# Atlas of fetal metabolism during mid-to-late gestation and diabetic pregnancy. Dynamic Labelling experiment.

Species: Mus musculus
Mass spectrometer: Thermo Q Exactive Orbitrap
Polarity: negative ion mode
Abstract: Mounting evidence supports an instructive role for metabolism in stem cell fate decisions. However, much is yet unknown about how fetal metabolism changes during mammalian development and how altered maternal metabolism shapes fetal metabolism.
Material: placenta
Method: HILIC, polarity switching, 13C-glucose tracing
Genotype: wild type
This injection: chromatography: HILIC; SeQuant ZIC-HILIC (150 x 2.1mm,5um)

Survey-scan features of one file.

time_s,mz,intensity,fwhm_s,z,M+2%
423,402.1632,8.7e4,12,-,-
423,330.9763,8.5e4,12,-,-
423,443.8525,8.2e4,9,-,-
423,421.8690,6.7e4,18,-,-
423,248.9152,6.0e4,15,-,-
426,290.9071,1.6e5,18,-,-
426,361.9054,1.5e5,15,-,-
426,308.9177,1.5e5,18,-,-
426,321.1292,1.5e5,21,-,-
426,147.0417,1.4e5,12,-,-
426,181.0258,1.3e5,18,-,-
426,356.0506,1.1e5,18,-,-
426,419.9856,1.1e5,12,-,-
426,252.9512,1.0e5,15,-,-
426,124.9995,9.1e4,15,-,-
426,456.0065,8.7e4,15,-,-
426,283.9571,7.2e4,18,-,-
426,302.1002,7.1e4,12,-,-
426,365.1341,6.3e4,24,-,-
426,167.0100,6.0e4,15,-,-
426,334.8965,5.4e4,12,-,-
426,515.7902,5.3e4,27,-,-
426,300.0835,5.2e4,12,-,-
426,160.9398,5.2e4,15,-,-
429,186.0273,1.6e5,18,-,-
429,264.9277,1.5e5,18,-,-
429,222.9767,1.5e5,18,-,-
429,405.8848,1.4e5,15,-,-
429,346.8729,1.4e5,18,-,-
429,260.0226,1.2e5,15,-,-
429,345.9214,1.0e5,15,-,-
429,373.1238,1.0e5,15,-,-
429,296.0370,9.7e4,27,-,-
429,451.0447,9.3e4,12,-,-
429,428.1074,8.9e4,12,-,-
429,171.0127,8.2e4,15,-,-
429,174.9763,7.4e4,15,-,-
429,230.9431,7.2e4,15,-,-
429,185.0750,6.7e4,30,-,-
429,384.8287,6.7e4,15,-,-
429,298.1132,6.0e4,18,-,-
429,312.8891,5.2e4,15,-,-
429,294.0503,5.1e4,18,-,-
429,366.1075,5.0e4,24,-,-
429,178.9504,4.5e4,15,-,-
429,333.9929,4.1e4,21,-,-
429,330.8610,3.4e4,12,-,-
432,328.0364,1.7e5,15,-,-
432,344.8745,1.7e5,18,-,-
432,225.9815,1.7e5,15,-,-
432,266.0362,1.3e5,15,-,-
432,71.0124,1.1e5,62,-,-
432,443.8396,9.4e4,12,-,-
432,119.0334,9.0e4,40,-,-
432,137.9879,9.0e4,18,-,-
432,367.9294,8.6e4,15,-,-
432,246.9551,8.4e4,15,-,-
432,190.9884,7.8e4,18,-,-
432,427.8668,7.2e4,15,-,-
432,273.0601,6.0e4,12,-,-
432,349.1603,5.8e4,18,-,-
432,118.0397,5.1e4,46,-,-
432,341.1486,5.0e4,12,-,-
432,126.0137,4.9e4,12,-,-
432,217.0819,4.8e4,18,-,-
432,268.9631,4.4e4,12,-,-
432,141.0113,4.1e4,12,-,-
432,126.0159,4.0e4,15,-,-
432,371.9013,3.7e4,12,-,-
432,218.9391,3.7e4,12,-,-
435,307.1137,1.4e5,27,-,-
435,469.0877,9.8e4,18,-,-
435,270.8784,8.2e4,15,-,-
435,290.1179,7.3e4,12,-,-
435,166.9503,6.3e4,25,-,-
435,145.0968,5.9e4,15,-,-
435,254.0016,5.7e4,18,-,-
435,187.1074,5.0e4,15,-,-
435,209.0290,4.3e4,24,-,-
435,174.9228,3.3e4,71,-,-
435,410.0143,3.1e4,18,-,-
438,168.9530,1.4e5,24,-,-
438,162.9461,1.1e5,81,-,-
438,188.1028,9.5e4,18,-,-
438,264.1079,8.0e4,21,-,-
438,118.9623,6.3e4,75,-,-
438,238.8634,5.9e4,28,-,-
438,279.9023,5.2e4,21,-,-
438,130.9971,4.0e4,34,-,-
438,476.7261,3.1e4,28,-,-
438,134.9687,2.2e4,35,-,-
441,363.8636,1.3e5,12,-,-
441,227.9495,1.3e5,9,-,-
441,309.8954,1.3e5,9,-,-
441,160.0003,1.2e5,18,-,-
441,183.0398,9.3e4,12,-,-
441,247.0328,8.9e4,12,-,-
441,142.0496,8.9e4,15,-,-
441,445.8086,8.2e4,9,-,-
441,72.0077,8.0e4,27,-,-
441,347.8896,6.6e4,9,-,-
441,202.1184,4.4e4,12,-,-
441,169.0603,4.3e4,12,-,-
441,133.0258,4.2e4,15,-,-
441,197.9564,4.2e4,12,-,-
441,139.0499,3.5e4,25,-,-
441,182.0421,2.4e4,19,-,-
444,272.0533,1.6e5,22,-,-
444,307.9700,1.3e5,25,-,-
444,225.0981,1.0e5,22,-,-
444,367.0664,8.7e4,12,-,-
444,267.9622,8.5e4,9,-,-
444,203.9904,8.3e4,15,-,-
444,260.8966,7.4e4,25,-,-
444,249.9878,5.7e4,15,-,-
444,159.0285,5.7e4,12,-,-
444,213.0158,5.3e4,37,-,-
444,389.9144,5.0e4,21,-,-
444,310.0090,4.7e4,12,-,-
444,272.8369,4.6e4,40,-,-
444,196.0214,3.8e4,25,-,-
444,214.0367,3.5e4,19,-,-
444,429.8348,2.8e4,25,-,-
444,100.0390,2.6e4,62,-,-
447,236.0294,1.1e5,22,-,-
447,343.0899,8.0e4,22,-,-
447,140.0104,7.1e4,22,-,-
447,156.0287,6.9e4,12,-,-
447,304.1141,5.2e4,28,-,-
447,343.9098,5.2e4,22,-,-
447,423.0284,4.2e4,25,-,-
447,410.0971,3.9e4,19,-,-
447,443.1384,3.1e4,18,-,-
447,291.9961,2.9e4,12,-,-
447,301.9649,2.5e4,22,-,-
450,298.0229,1.6e5,39,-,-
450,295.0190,8.5e4,22,-,-
450,131.0334,7.0e4,62,-,-
450,419.9259,5.6e4,25,-,-
450,144.0763,5.3e4,12,-,-
450,152.9346,5.1e4,25,-,-
450,316.0333,4.9e4,16,-,-
450,382.0990,3.7e4,16,-,-
450,366.9589,3.6e4,9,-,-
450,287.8512,2.8e4,31,-,-
450,375.9596,2.7e4,19,-,-
450,458.7542,2.4e4,39,-,-
450,250.0922,2.4e4,19,-,-
450,184.9281,1.8e4,28,-,-
453,196.9246,1.4e5,25,-,-
453,168.0417,1.1e5,28,-,-
453,152.0104,1.1e5,28,-,-
453,260.0063,8.2e4,28,-,-
453,95.9604,6.8e4,28,-,-
453,125.9584,4.7e4,39,-,-
453,277.9782,3.6e4,25,-,-
453,118.9502,3.1e4,25,-,-
453,327.9362,3.1e4,22,-,-
453,136.9219,2.2e4,19,-,-
453,98.9724,2.2e4,22,-,-
453,568.6497,2.1e4,25,-,-
453,403.9517,2.0e4,13,-,-
453,150.9456,1.9e4,19,-,-
453,90.9344,1.8e4,16,-,-
453,141.9534,1.6e4,16,-,-
456,190.0167,6.4e4,13,-,-
456,227.9726,4.4e4,16,-,-
456,192.9886,3.4e4,23,-,-
456,180.9505,2.5e4,16,-,-
456,329.0293,2.3e4,16,-,-
456,166.0600,2.1e4,33,-,-
456,225.0636,2.1e4,19,-,-
456,245.9907,2.0e4,16,-,-
460,252.0383,6.9e4,19,-,-
460,480.1818,6.0e4,19,-,-
460,372.0802,4.4e4,19,-,-
460,316.1140,3.9e4,16,-,-
460,229.0819,3.4e4,20,-,-
460,306.0489,2.8e4,16,-,-
460,162.0758,1.7e4,13,-,-
460,240.1425,1.3e4,27,-,-
463,208.9612,1.3e5,16,-,-
463,212.0432,1.1e5,20,-,-
463,312.0595,7.0e4,17,-,-
463,498.7079,4.1e4,42,-,-
463,185.0555,3.9e4,30,-,-
463,382.5492,3.8e4,16,-,-
463,552.6761,3.7e4,32,-,-
463,174.0153,3.4e4,17,-,-
463,618.6477,2.8e4,23,-,-
463,132.8663,2.2e4,19,-,-
466,211.0002,1.7e5,30,-,-
466,203.9839,1.0e5,13,-,-
466,186.9573,6.8e4,13,-,-
466,239.0155,3.9e4,19,-,-
466,123.9006,3.7e4,170,-,-
466,196.0690,3.5e4,13,-,-
466,482.7339,2.7e4,33,-,-
466,620.6455,2.0e4,20,-,-
466,538.7005,1.7e4,16,-,-
